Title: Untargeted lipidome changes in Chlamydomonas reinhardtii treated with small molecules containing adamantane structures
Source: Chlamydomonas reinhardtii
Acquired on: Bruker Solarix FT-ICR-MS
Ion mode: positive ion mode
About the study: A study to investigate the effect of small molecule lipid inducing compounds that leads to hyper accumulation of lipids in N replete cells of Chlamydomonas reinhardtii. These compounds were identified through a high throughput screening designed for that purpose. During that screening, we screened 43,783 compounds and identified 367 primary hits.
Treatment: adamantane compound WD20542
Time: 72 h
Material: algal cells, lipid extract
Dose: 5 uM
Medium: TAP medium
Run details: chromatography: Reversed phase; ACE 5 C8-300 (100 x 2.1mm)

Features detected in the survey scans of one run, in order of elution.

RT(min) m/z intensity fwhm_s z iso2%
13.33 1936.255 5.6e6 9 - -
13.35 1927.898 4.3e6 19 - -
13.36 645.814 3.0e6 3 - -
13.40 1940.420 4.6e6 25 - -
13.55 1923.768 2.8e6 8 - -
13.56 645.725 2.8e6 5 - -
13.57 645.702 2.7e6 12 - -
13.62 645.781 2.9e6 7 - -
13.62 646.250 2.2e6 7 - -
13.66 1936.205 5.8e6 13 - -
13.66 1927.877 4.2e6 13 - -
13.66 1944.606 2.8e6 13 - -
13.68 1923.760 2.8e6 5 - -
13.68 1944.631 2.8e6 25 - -
13.74 645.743 2.5e6 4 - -
13.77 645.700 2.7e6 5 - -
14.03 1923.733 2.9e6 12 - -
14.09 1932.026 5.1e6 11 - -
14.10 1944.597 2.8e6 12 - -
14.15 1940.390 4.5e6 11 - -
14.22 645.599 2.4e6 5 - -
14.33 645.215 1.9e6 8 - -
14.43 1944.620 2.9e6 47 - -
14.44 645.617 2.4e6 5 - -
14.46 645.153 2.0e6 7 - -
14.46 646.082 1.9e6 5 - -
14.47 1940.415 4.5e6 55 - -
14.69 1936.223 5.8e6 55 - -
14.85 646.146 1.9e6 5 - -
14.90 645.712 2.1e6 11 - -
14.93 1927.893 4.3e6 55 - -
14.93 645.772 2.6e6 4 - -
14.93 645.309 1.9e6 3 - -
14.94 1944.575 2.8e6 7 - -
14.94 646.242 1.9e6 5 - -
14.97 1932.049 5.2e6 55 - -
15.02 1923.740 2.8e6 21 - -
15.11 645.402 3.0e6 5 - -
15.14 1932.048 5.1e6 21 - -
15.21 1936.238 5.6e6 32 - -
